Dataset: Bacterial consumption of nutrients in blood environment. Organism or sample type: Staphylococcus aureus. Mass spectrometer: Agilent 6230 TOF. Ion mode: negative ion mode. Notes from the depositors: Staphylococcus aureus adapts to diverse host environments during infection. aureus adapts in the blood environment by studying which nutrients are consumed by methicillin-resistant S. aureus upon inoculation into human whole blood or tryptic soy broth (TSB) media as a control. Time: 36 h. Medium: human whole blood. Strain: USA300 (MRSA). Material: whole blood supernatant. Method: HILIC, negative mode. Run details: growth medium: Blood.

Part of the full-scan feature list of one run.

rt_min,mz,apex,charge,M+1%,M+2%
2.08,880.854,6.4e3,-,-,-
2.08,300.033,6.2e3,-,-,-
2.10,370.079,6.5e3,-,-,-
2.11,662.910,3.3e4,-,-,-
2.11,263.017,2.7e4,-,-,-
2.11,319.961,2.1e4,-,-,-
2.11,364.061,1.1e4,-,-,-
2.11,397.106,9.2e3,-,-,-
2.11,369.069,6.9e3,-,-,-
2.11,885.906,6.2e3,-,-,-
2.13,347.000,3.0e4,-,-,-
2.13,341.944,2.4e4,-,-,-
2.13,466.957,2.0e4,-,-,-
2.13,243.966,1.9e4,-,-,-
2.13,187.006,1.9e4,-,-,-
2.13,667.966,1.9e4,-,-,-
2.13,360.054,1.2e4,-,-,-
2.13,569.990,1.1e4,-,-,-
2.13,382.093,9.1e3,-,-,-
2.13,396.016,7.5e3,-,-,-
2.13,792.979,7.1e3,-,-,-
2.13,197.014,6.9e3,-,-,-
2.13,907.886,6.7e3,-,-,-
2.15,204.990,2.3e4,-,-,-
2.15,487.989,2.3e4,-,-,-
2.15,126.003,1.7e4,-,-,-
2.15,345.062,1.6e4,-,-,-
2.15,294.027,1.5e4,-,-,-
2.15,591.971,1.4e4,-,-,-
2.15,377.065,1.4e4,-,-,-
2.15,787.925,1.3e4,-,-,-
2.15,368.981,1.3e4,-,-,-
2.15,695.001,1.1e4,-,-,-
2.15,436.180,1.0e4,-,-,-
2.15,493.996,9.9e3,-,-,-
2.15,475.215,9.8e3,-,-,-
2.15,515.027,9.7e3,-,-,-
2.15,250.021,9.2e3,-,-,-
2.15,304.051,9.0e3,-,-,-
2.15,189.004,9.0e3,-,-,-
2.15,597.027,8.7e3,-,-,-
2.15,485.224,8.2e3,-,-,-
2.15,814.963,7.8e3,-,-,-
2.15,1158.988,7.5e3,-,-,-
2.15,276.040,7.0e3,-,-,-
2.15,474.010,6.7e3,-,-,-
2.15,809.911,6.2e3,-,-,-
2.16,271.008,1.7e4,-,-,-
2.16,689.948,1.5e4,-,-,-
2.16,302.016,1.3e4,-,-,-
2.16,450.194,1.2e4,-,-,-
2.16,222.980,1.2e4,-,-,-
2.16,303.052,1.2e4,-,-,-
2.16,586.916,1.0e4,-,-,-
2.16,319.057,1.0e4,-,-,-
2.16,509.972,1.0e4,-,-,-
2.16,912.942,9.1e3,-,-,-
2.16,782.873,8.8e3,-,-,-
2.16,613.009,7.1e3,-,-,-
2.16,373.070,6.7e3,-,-,-
2.18,564.934,2.9e4,-,-,-
2.18,347.081,2.7e4,-,-,-
2.18,449.184,1.4e4,-,-,-
2.18,333.064,1.4e4,-,-,-
2.18,151.026,1.3e4,-,-,-
2.18,573.259,1.2e4,-,-,-
2.18,607.947,1.2e4,-,-,-
2.18,411.996,1.0e4,-,-,-
2.18,305.025,8.9e3,-,-,-
2.18,642.290,8.1e3,-,-,-
2.18,610.310,8.0e3,-,-,-
2.18,239.051,7.1e3,-,-,-
2.20,519.256,3.0e4,1,39,-
2.20,684.892,1.3e4,-,-,-
2.20,482.933,1.3e4,-,-,-
2.20,705.927,7.7e3,-,-,-
2.20,279.017,6.4e3,-,-,-
2.21,363.080,3.0e4,-,-,-
2.21,230.014,1.6e4,-,-,-
2.21,363.971,1.3e4,-,-,-
2.21,424.063,1.2e4,-,-,-
2.21,242.043,1.0e4,-,-,-
2.21,337.039,9.2e3,-,-,-
2.21,467.171,9.0e3,-,-,-
2.21,334.109,8.3e3,-,-,-
2.21,387.075,8.0e3,-,-,-
2.21,497.186,6.8e3,-,-,-
2.21,316.030,6.4e3,-,-,-
2.21,206.030,6.3e3,-,-,-
2.23,580.909,2.7e4,-,-,-
2.23,657.854,2.0e4,-,-,-
2.23,256.032,1.6e4,-,-,-
2.23,481.187,1.6e4,-,-,-
2.23,495.202,1.4e4,-,-,-
2.23,654.333,1.2e4,-,-,-
2.23,180.048,1.0e4,-,-,-
2.23,461.908,1.0e4,-,-,-
2.23,367.100,1.0e4,-,-,-
2.23,380.056,9.1e3,-,-,-
2.23,371.046,8.3e3,-,-,-
